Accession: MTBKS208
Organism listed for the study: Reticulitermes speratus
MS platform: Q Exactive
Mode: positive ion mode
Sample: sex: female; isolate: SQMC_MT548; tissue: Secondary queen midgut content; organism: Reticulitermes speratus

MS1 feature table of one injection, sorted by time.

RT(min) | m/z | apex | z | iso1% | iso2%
40.03 | 690.603 | 3.2e4 | - | - | -
40.03 | 401.763 | 2.6e4 | - | - | -
40.03 | 785.669 | 2.3e4 | - | - | -
40.03 | 238.015 | 2.3e4 | - | - | -
40.07 | 493.389 | 6.7e4 | 1 | 46 | -
40.07 | 831.611 | 5.7e4 | 1 | 44 | -
40.07 | 288.922 | 4.2e4 | - | - | -
40.07 | 820.703 | 3.6e4 | - | - | -
40.07 | 808.703 | 3.6e4 | - | - | -
40.07 | 304.193 | 3.2e4 | - | - | -
40.07 | 681.253 | 2.7e4 | - | - | -
40.07 | 421.150 | 2.3e4 | - | - | -
40.10 | 834.719 | 5.0e4 | 1 | 63 | -
40.10 | 674.521 | 3.0e4 | - | - | -
40.10 | 369.125 | 2.7e4 | - | - | -
40.10 | 274.939 | 2.4e4 | - | - | -
40.14 | 857.685 | 1.1e5 | 1 | 57 | -
40.14 | 304.266 | 7.7e4 | - | - | -
40.14 | 798.578 | 6.0e4 | 1 | 51 | -
40.14 | 346.027 | 2.9e4 | - | - | -
40.14 | 341.305 | 2.3e4 | - | - | -
40.17 | 782.603 | 8.3e4 | 1 | 71 | -
40.17 | 646.547 | 7.3e4 | - | - | -
40.17 | 704.583 | 7.1e4 | 1 | 63 | -
40.17 | 811.685 | 4.9e4 | - | - | -
40.17 | 821.705 | 3.1e4 | - | - | -
40.17 | 310.841 | 2.7e4 | - | - | -
40.17 | 225.148 | 2.4e4 | - | - | -
40.20 | 708.614 | 5.0e4 | - | - | -
40.20 | 916.570 | 4.1e4 | - | - | -
40.20 | 265.138 | 4.1e4 | - | - | -
40.20 | 872.543 | 3.9e4 | - | - | -
40.20 | 725.512 | 2.6e4 | - | - | -
40.20 | 833.625 | 2.4e4 | - | - | -
40.23 | 646.577 | 7.8e4 | 1 | 44 | -
40.23 | 304.230 | 6.7e4 | - | - | -
40.23 | 274.873 | 3.9e4 | - | - | -
40.23 | 395.277 | 2.7e4 | - | - | -
40.26 | 619.527 | 1.0e5 | 1 | 33 | -
40.26 | 667.507 | 6.8e4 | - | - | -
40.26 | 755.660 | 2.8e4 | - | - | -
40.30 | 622.613 | 8.8e4 | - | - | -
40.30 | 304.304 | 3.3e4 | - | - | -
40.30 | 579.534 | 2.5e4 | - | - | -
40.30 | 644.597 | 2.4e4 | - | - | -
40.30 | 660.569 | 2.4e4 | - | - | -
40.33 | 361.913 | 3.2e4 | - | - | -
40.39 | 754.656 | 4.4e4 | - | - | -
40.39 | 812.697 | 4.1e4 | - | - | -
40.39 | 228.979 | 3.4e4 | - | - | -
40.39 | 803.605 | 2.6e4 | - | - | -
40.42 | 729.505 | 1.1e5 | - | - | -
40.42 | 705.525 | 4.7e4 | - | - | -
40.42 | 403.002 | 3.3e4 | - | - | -
40.42 | 746.492 | 3.3e4 | - | - | -
40.42 | 304.188 | 3.2e4 | - | - | -
40.42 | 791.475 | 2.8e4 | - | - | -
40.42 | 229.143 | 2.7e4 | - | - | -
40.42 | 338.842 | 2.7e4 | - | - | -
40.42 | 345.018 | 2.6e4 | - | - | -
40.42 | 786.632 | 2.4e4 | - | - | -
40.42 | 446.120 | 2.4e4 | - | - | -
40.42 | 555.354 | 2.3e4 | - | - | -
40.42 | 387.953 | 2.2e4 | - | - | -
40.45 | 668.618 | 1.1e5 | 1 | 43 | -
40.45 | 707.514 | 1.0e5 | 1 | 32 | -
40.45 | 818.689 | 6.7e4 | 1 | 60 | -
40.45 | 713.531 | 6.4e4 | 1 | 61 | -
40.45 | 719.476 | 5.6e4 | - | - | -
40.45 | 304.263 | 5.1e4 | - | - | -
40.45 | 745.477 | 5.1e4 | - | - | -
40.45 | 654.604 | 3.9e4 | - | - | -
40.45 | 840.728 | 3.0e4 | 1 | 72 | -
40.45 | 318.191 | 3.0e4 | - | - | -
40.45 | 785.669 | 2.9e4 | - | - | -
40.45 | 255.232 | 2.8e4 | - | - | -
40.45 | 565.363 | 2.4e4 | - | - | -
40.45 | 231.159 | 2.2e4 | - | - | -
40.48 | 722.480 | 4.2e4 | - | - | -
40.48 | 736.530 | 3.5e4 | - | - | -
40.48 | 828.760 | 3.2e4 | - | - | -
40.48 | 839.616 | 3.2e4 | - | - | -
40.48 | 512.331 | 3.2e4 | - | - | -
40.48 | 465.145 | 2.5e4 | - | - | -
40.48 | 706.598 | 2.4e4 | - | - | -
40.48 | 278.160 | 2.3e4 | - | - | -
40.52 | 687.533 | 1.2e5 | - | - | -
40.52 | 337.273 | 1.2e5 | 1 | 24 | -
40.52 | 648.593 | 1.2e5 | 1 | 44 | -
40.52 | 669.523 | 8.3e4 | 1 | 41 | -
40.52 | 627.533 | 8.2e4 | 1 | 42 | -
40.52 | 785.627 | 5.0e4 | - | - | -
40.52 | 653.549 | 4.1e4 | - | - | -
40.52 | 828.516 | 3.5e4 | - | - | -
40.52 | 342.861 | 2.3e4 | - | - | -
40.55 | 689.510 | 5.7e4 | 1 | 35 | -
40.55 | 266.938 | 2.5e4 | - | - | -
40.55 | 223.064 | 2.2e4 | - | - | -
40.61 | 304.194 | 3.6e4 | - | - | -
40.64 | 304.234 | 4.7e4 | - | - | -
40.64 | 476.307 | 2.4e4 | - | - | -
40.68 | 684.651 | 2.6e4 | - | - | -
40.70 | 304.305 | 3.8e4 | - | - | -
40.70 | 888.729 | 2.5e4 | - | - | -
40.70 | 766.656 | 2.3e4 | - | - | -
40.74 | 628.587 | 4.6e4 | 1 | 32 | -
40.74 | 738.661 | 3.1e4 | - | - | -
40.74 | 649.517 | 2.4e4 | - | - | -
40.74 | 330.966 | 2.2e4 | - | - | -
40.77 | 589.555 | 1.1e5 | 1 | 57 | -
40.77 | 656.583 | 2.9e4 | - | - | -
40.80 | 650.609 | 3.2e4 | - | - | -
40.82 | 431.238 | 2.8e4 | - | - | -
40.85 | 668.583 | 2.6e4 | - | - | -
40.88 | 810.638 | 1.1e5 | 1 | 49 | -
40.88 | 806.688 | 7.2e4 | 1 | 58 | -
40.88 | 671.560 | 7.1e4 | - | - | -
40.88 | 853.633 | 5.1e4 | - | - | -
40.88 | 544.509 | 4.2e4 | - | - | -
40.88 | 762.219 | 2.3e4 | - | - | -
40.91 | 641.404 | 7.8e4 | 1 | 40 | -
40.91 | 659.559 | 6.5e4 | 1 | 58 | -
40.91 | 625.430 | 3.8e4 | - | - | -
40.91 | 304.263 | 3.4e4 | - | - | -
40.91 | 832.619 | 3.2e4 | - | - | -
40.91 | 864.730 | 2.3e4 | - | - | -
40.95 | 641.506 | 6.7e4 | 1 | 54 | -
40.95 | 555.854 | 5.1e4 | - | - | -
40.95 | 574.903 | 3.9e4 | - | - | -
40.98 | 710.609 | 2.9e4 | - | - | -
40.98 | 470.846 | 2.6e4 | - | - | -
40.98 | 694.598 | 2.4e4 | - | - | -
41.01 | 832.703 | 1.1e5 | 1 | 68 | 23
41.01 | 837.659 | 3.5e4 | - | - | -
41.04 | 854.636 | 3.7e4 | - | - | -
41.04 | 892.762 | 2.9e4 | - | - | -
41.04 | 841.633 | 2.6e4 | - | - | -
41.07 | 820.703 | 4.0e4 | - | - | -
41.07 | 697.227 | 2.2e4 | - | - | -
41.11 | 744.592 | 4.2e4 | 1 | 52 | -
41.11 | 917.643 | 3.8e4 | 1 | 81 | -
41.19 | 692.620 | 5.8e4 | 1 | 52 | -
41.19 | 713.548 | 3.3e4 | - | - | -
41.22 | 675.533 | 6.9e4 | 1 | 38 | -
41.22 | 789.601 | 2.9e4 | - | - | -
41.22 | 659.559 | 2.8e4 | - | - | -
41.22 | 638.608 | 2.2e4 | - | - | -
41.24 | 654.604 | 9.8e4 | 1 | 48 | -
41.28 | 769.675 | 3.6e4 | - | - | -
41.28 | 872.543 | 3.1e4 | - | - | -
41.28 | 798.638 | 3.0e4 | - | - | -
41.28 | 847.643 | 2.5e4 | - | - | -
41.28 | 668.656 | 2.4e4 | - | - | -
41.28 | 343.164 | 2.2e4 | - | - | -
41.31 | 360.990 | 6.0e4 | - | - | -
41.31 | 826.714 | 3.7e4 | 1 | 68 | -
41.31 | 828.516 | 2.7e4 | - | - | -
41.31 | 243.043 | 2.3e4 | - | - | -
41.34 | 304.187 | 2.5e4 | - | - | -
41.37 | 768.672 | 6.3e4 | - | - | -
41.37 | 656.583 | 3.5e4 | - | - | -
41.37 | 875.674 | 2.7e4 | - | - | -
41.40 | 799.643 | 9.4e4 | 1 | 43 | -
41.40 | 854.745 | 3.9e4 | 1 | 69 | -
41.40 | 304.193 | 2.8e4 | - | - | -
41.45 | 336.844 | 2.9e4 | - | - | -
41.48 | 536.577 | 3.1e4 | - | - | -
41.50 | 414.270 | 5.0e4 | - | - | -
41.50 | 817.621 | 4.9e4 | - | - | -
41.56 | 824.654 | 2.6e4 | 1 | 68 | -
41.62 | 708.615 | 6.7e4 | 1 | 53 | -
41.62 | 616.534 | 4.2e4 | - | - | -
41.62 | 680.619 | 4.2e4 | - | - | -
41.62 | 701.549 | 2.7e4 | - | - | -
41.65 | 703.527 | 5.5e4 | 1 | 53 | -
41.68 | 645.522 | 7.6e4 | 1 | 64 | -
41.68 | 624.593 | 3.9e4 | - | - | -
41.68 | 898.728 | 2.9e4 | - | - | -
41.68 | 254.881 | 2.8e4 | - | - | -
41.68 | 729.543 | 2.5e4 | - | - | -
41.71 | 304.234 | 4.9e4 | - | - | -
41.76 | 808.703 | 2.8e4 | - | - | -
41.76 | 304.192 | 2.4e4 | - | - | -
41.78 | 814.671 | 3.7e4 | - | - | -
41.82 | 334.881 | 3.0e4 | - | - | -
41.82 | 860.734 | 2.2e4 | - | - | -
41.84 | 663.533 | 1.1e5 | 1 | 39 | -
41.87 | 642.604 | 1.1e5 | 1 | 58 | -
41.87 | 647.561 | 4.3e4 | 1 | 49 | -
41.87 | 809.707 | 2.3e4 | - | - | -
41.90 | 647.537 | 1.3e5 | 1 | 42 | 19
41.90 | 631.564 | 1.0e5 | 1 | 40 | -
41.90 | 609.582 | 8.5e4 | 1 | 45 | -
41.90 | 591.571 | 3.5e4 | - | - | -
41.90 | 646.525 | 2.7e4 | - | - | -
41.90 | 339.289 | 2.4e4 | - | - | -
41.93 | 624.593 | 4.7e4 | - | - | -
41.93 | 804.672 | 2.4e4 | - | - | -
41.99 | 673.576 | 5.8e4 | - | - | -
42.02 | 770.630 | 3.5e4 | - | - | -
42.02 | 332.959 | 2.8e4 | - | - | -
42.08 | 767.559 | 3.4e4 | - | - | -
42.08 | 671.538 | 2.3e4 | - | - | -
42.10 | 746.631 | 8.4e4 | 1 | 57 | -
42.10 | 290.913 | 3.7e4 | - | - | -
42.23 | 852.692 | 2.9e4 | 1 | 72 | -
42.27 | 657.580 | 9.7e4 | 1 | 41 | -
42.27 | 684.614 | 3.0e4 | 1 | 58 | -
42.27 | 233.154 | 2.5e4 | - | - | -
42.27 | 533.843 | 2.2e4 | - | - | -
42.30 | 635.597 | 7.4e4 | 1 | 47 | -
42.30 | 666.603 | 4.8e4 | - | - | -
42.30 | 648.536 | 2.7e4 | - | - | -
42.33 | 645.465 | 5.8e4 | 1 | 37 | -
42.33 | 629.491 | 5.2e4 | - | - | -
42.33 | 624.536 | 3.4e4 | - | - | -
42.33 | 722.629 | 3.2e4 | 1 | 74 | -
42.33 | 888.766 | 2.6e4 | - | - | -
42.36 | 607.509 | 7.9e4 | 1 | 51 | -
42.36 | 772.645 | 4.1e4 | 1 | 59 | -
42.36 | 392.994 | 3.4e4 | - | - | -
42.38 | 304.272 | 2.8e4 | - | - | -
42.41 | 595.509 | 3.0e4 | - | - | -
42.44 | 737.551 | 2.9e4 | - | - | -
42.44 | 372.883 | 2.2e4 | - | - | -
42.46 | 699.596 | 1.0e5 | 1 | 45 | -
42.46 | 780.672 | 7.1e4 | 1 | 71 | 27
42.46 | 304.189 | 2.6e4 | - | - | -
42.49 | 819.590 | 5.9e4 | 1 | 35 | -
42.49 | 258.899 | 4.6e4 | - | - | -
42.52 | 798.661 | 9.4e4 | 1 | 73 | -
42.56 | 781.575 | 7.3e4 | 1 | 59 | -
42.56 | 732.618 | 3.8e4 | 1 | 62 | -
42.56 | 753.547 | 2.3e4 | - | - | -
42.59 | 852.693 | 3.2e4 | - | - | -
42.64 | 796.701 | 2.7e4 | - | - | -
42.66 | 710.630 | 4.1e4 | - | - | -
42.66 | 446.292 | 3.4e4 | - | - | -
42.66 | 807.591 | 3.2e4 | - | - | -
42.66 | 605.492 | 2.6e4 | - | - | -
42.66 | 790.590 | 2.3e4 | - | - | -
42.69 | 786.661 | 5.9e4 | - | - | -
42.69 | 428.382 | 2.3e4 | - | - | -
42.72 | 304.272 | 2.6e4 | - | - | -
42.72 | 696.686 | 2.5e4 | - | - | -
42.74 | 685.556 | 3.5e4 | - | - | -
42.74 | 686.559 | 2.8e4 | - | - | -
42.76 | 748.646 | 5.6e4 | 1 | 59 | -
42.76 | 827.617 | 3.8e4 | - | - | -
42.76 | 304.193 | 2.9e4 | - | - | -
42.76 | 828.516 | 2.8e4 | - | - | -
42.76 | 910.735 | 2.6e4 | - | - | -
42.79 | 736.646 | 6.3e4 | 1 | 58 | -
42.79 | 787.665 | 4.2e4 | - | - | -
42.79 | 769.575 | 3.3e4 | - | - | -
42.79 | 822.718 | 2.7e4 | - | - | -
42.83 | 1128.318 | 1.1e5 | 1 | 98 | 108
42.85 | 890.781 | 1.0e5 | 1 | 54 | -
42.85 | 757.574 | 3.7e4 | - | - | -
42.85 | 911.710 | 3.3e4 | - | - | -
42.85 | 834.240 | 2.6e4 | - | - | -
42.88 | 794.688 | 8.2e4 | 1 | 49 | -
42.88 | 830.688 | 5.0e4 | 1 | 80 | -
42.91 | 223.064 | 2.3e4 | - | - | -
42.94 | 832.703 | 9.4e4 | 1 | 65 | -
42.94 | 833.607 | 9.4e4 | 1 | 64 | 23
42.94 | 817.632 | 2.7e4 | - | - | -
42.98 | 866.708 | 2.4e4 | - | - | -
43.00 | 621.525 | 1.1e5 | 1 | 46 | -
43.03 | 659.481 | 6.3e4 | 1 | 41 | -
43.03 | 643.506 | 5.8e4 | 1 | 34 | -
43.03 | 379.336 | 2.4e4 | - | - | -
43.11 | 724.645 | 3.9e4 | - | - | -
43.16 | 633.525 | 7.4e4 | 1 | 44 | -
43.16 | 671.481 | 4.8e4 | 1 | 51 | -
43.16 | 650.552 | 4.3e4 | 1 | 43 | -
43.16 | 655.506 | 2.4e4 | - | - | -
43.16 | 359.994 | 2.4e4 | - | - | -
43.19 | 688.639 | 7.7e4 | 1 | 57 | -
43.19 | 423.777 | 2.8e4 | - | - | -
43.19 | 783.590 | 2.7e4 | - | - | -
43.19 | 476.307 | 2.3e4 | - | - | -
43.22 | 304.266 | 7.4e4 | - | - | -
43.22 | 891.784 | 2.4e4 | - | - | -
43.26 | 762.662 | 6.6e4 | 1 | 46 | -
43.28 | 812.655 | 1.1e5 | 1 | 53 | -
43.28 | 916.798 | 6.2e4 | 1 | 56 | 33
43.28 | 820.704 | 6.1e4 | 1 | 47 | -
43.28 | 756.651 | 3.2e4 | - | - | -
43.28 | 856.703 | 2.2e4 | - | - | -
43.31 | 675.569 | 6.7e4 | 1 | 49 | -
43.31 | 699.571 | 5.1e4 | 1 | 48 | -
43.31 | 368.339 | 4.6e4 | - | - | -
43.31 | 612.593 | 3.7e4 | - | - | -
43.31 | 659.595 | 3.4e4 | - | - | -
43.31 | 637.613 | 3.1e4 | - | - | -
43.31 | 892.724 | 2.2e4 | - | - | -
43.34 | 654.640 | 6.2e4 | 1 | 45 | -
43.34 | 626.551 | 4.2e4 | 1 | 48 | -
43.34 | 859.722 | 4.0e4 | - | - | -
43.34 | 304.188 | 2.6e4 | - | - | -
43.34 | 937.726 | 2.6e4 | - | - | -
43.34 | 255.211 | 2.3e4 | - | - | -
43.36 | 716.671 | 2.5e4 | - | - | -
43.42 | 367.336 | 1.2e5 | - | - | -
43.42 | 795.590 | 8.2e4 | 1 | 50 | -
43.42 | 740.713 | 2.8e4 | - | - | -
43.51 | 821.606 | 1.1e5 | 1 | 57 | 21
43.51 | 882.720 | 3.5e4 | 1 | 48 | -
43.54 | 846.719 | 4.8e4 | 1 | 45 | -
43.54 | 805.633 | 2.8e4 | - | - | -
43.56 | 1202.336 | 6.1e4 | 1 | 108 | -
43.56 | 712.646 | 3.4e4 | - | - | -
43.62 | 304.230 | 7.3e4 | - | - | -
43.62 | 831.637 | 2.3e4 | - | - | -
43.65 | 755.617 | 4.6e4 | 1 | 53 | -
43.67 | 1068.350 | 8.0e4 | 1 | 85 | 109
43.67 | 853.632 | 4.6e4 | - | - | -
43.67 | 629.491 | 2.3e4 | - | - | -
43.67 | 357.236 | 2.2e4 | - | - | -
43.70 | 738.661 | 1.2e5 | 1 | 54 | -
43.70 | 362.045 | 2.4e4 | - | - | -
43.73 | 829.633 | 1.1e5 | 1 | 41 | -
43.73 | 797.606 | 9.7e4 | - | - | -
43.73 | 887.689 | 8.1e4 | 1 | 47 | -
43.73 | 759.591 | 6.7e4 | 1 | 41 | -
43.73 | 781.633 | 3.8e4 | - | - | -
43.73 | 304.272 | 3.5e4 | - | - | -
43.73 | 726.661 | 3.2e4 | - | - | -
43.73 | 740.464 | 2.4e4 | - | - | -
43.77 | 647.540 | 7.6e4 | 1 | 44 | -
43.77 | 635.540 | 5.2e4 | - | - | -
43.77 | 685.496 | 3.8e4 | - | - | -
43.77 | 633.958 | 2.7e4 | - | - | -
43.77 | 652.567 | 2.7e4 | - | - | -
43.77 | 664.567 | 2.6e4 | - | - | -
43.77 | 842.705 | 2.3e4 | - | - | -
43.80 | 858.719 | 9.6e4 | 1 | 68 | -
43.83 | 259.079 | 4.6e4 | - | - | -
43.83 | 704.656 | 3.5e4 | - | - | -
43.83 | 640.566 | 3.4e4 | - | - | -
43.83 | 262.069 | 2.5e4 | - | - | -
43.87 | 661.496 | 1.2e5 | 1 | 58 | 14
43.87 | 645.522 | 1.1e5 | 1 | 58 | -
43.87 | 868.724 | 6.8e4 | 1 | 85 | 22
43.87 | 798.610 | 5.7e4 | - | - | -
43.87 | 793.632 | 4.9e4 | 1 | 65 | -
43.87 | 287.238 | 2.4e4 | - | - | -
43.87 | 417.978 | 2.3e4 | - | - | -
43.90 | 649.496 | 9.8e4 | 1 | 57 | -
43.90 | 855.648 | 8.7e4 | 1 | 55 | 23
43.90 | 894.741 | 8.4e4 | 1 | 70 | -
43.90 | 633.522 | 8.3e4 | - | - | -
43.90 | 839.674 | 2.7e4 | - | - | -
43.93 | 819.649 | 6.8e4 | 1 | 71 | -
43.93 | 295.004 | 6.0e4 | - | - | -
43.93 | 243.195 | 2.8e4 | - | - | -
43.96 | 626.608 | 5.5e4 | - | - | -
43.96 | 826.692 | 4.2e4 | - | - | -
43.96 | 828.708 | 4.1e4 | 1 | 74 | -
43.96 | 615.487 | 2.5e4 | - | - | -
43.99 | 807.648 | 7.2e4 | 1 | 62 | -
43.99 | 304.263 | 5.7e4 | - | - | -
44.02 | 846.719 | 7.8e4 | 1 | 56 | -
44.02 | 843.648 | 4.9e4 | 1 | 57 | -
44.02 | 634.525 | 4.3e4 | - | - | -
44.02 | 652.566 | 3.1e4 | - | - | -
44.02 | 849.636 | 2.3e4 | - | - | -
44.06 | 773.606 | 5.5e4 | 1 | 54 | -
44.06 | 628.566 | 2.5e4 | - | - | -
44.09 | 881.664 | 1.2e5 | 1 | 70 | 25
44.09 | 769.632 | 6.3e4 | 1 | 52 | -
44.09 | 865.690 | 4.3e4 | 1 | 67 | -
44.09 | 673.496 | 2.5e4 | - | - | -
44.12 | 287.205 | 2.4e4 | - | - | -
44.16 | 756.703 | 6.9e4 | 1 | 64 | -
44.16 | 921.759 | 2.3e4 | - | - | -
44.18 | 915.669 | 3.6e4 | - | - | -
44.18 | 357.236 | 2.5e4 | - | - | -
44.21 | 369.351 | 1.0e5 | 1 | 23 | -
44.21 | 687.571 | 6.4e4 | 1 | 54 | -
44.21 | 1277.355 | 5.8e4 | - | - | -
44.21 | 946.770 | 2.7e4 | - | - | -
44.21 | 896.746 | 2.6e4 | - | - | -
44.21 | 890.589 | 2.3e4 | - | - | -
44.24 | 626.609 | 6.3e4 | 1 | 38 | -
44.24 | 1276.355 | 4.5e4 | - | - | -
44.24 | 920.755 | 3.3e4 | - | - | -
44.24 | 1279.351 | 3.3e4 | 1 | 62 | -
44.29 | 304.263 | 5.8e4 | - | - | -
44.33 | 1143.369 | 4.1e4 | 1 | 104 | -
44.35 | 872.736 | 2.2e4 | - | - | -
44.39 | 848.735 | 1.2e5 | 1 | 70 | 18
44.39 | 304.230 | 6.4e4 | - | - | -
44.42 | 869.664 | 2.7e4 | - | - | -
44.42 | 239.128 | 2.5e4 | - | - | -
44.48 | 795.648 | 3.6e4 | 1 | 69 | -
44.48 | 465.145 | 2.5e4 | - | - | -
44.48 | 335.222 | 2.4e4 | - | - | -
44.50 | 886.750 | 5.9e4 | 1 | 85 | -
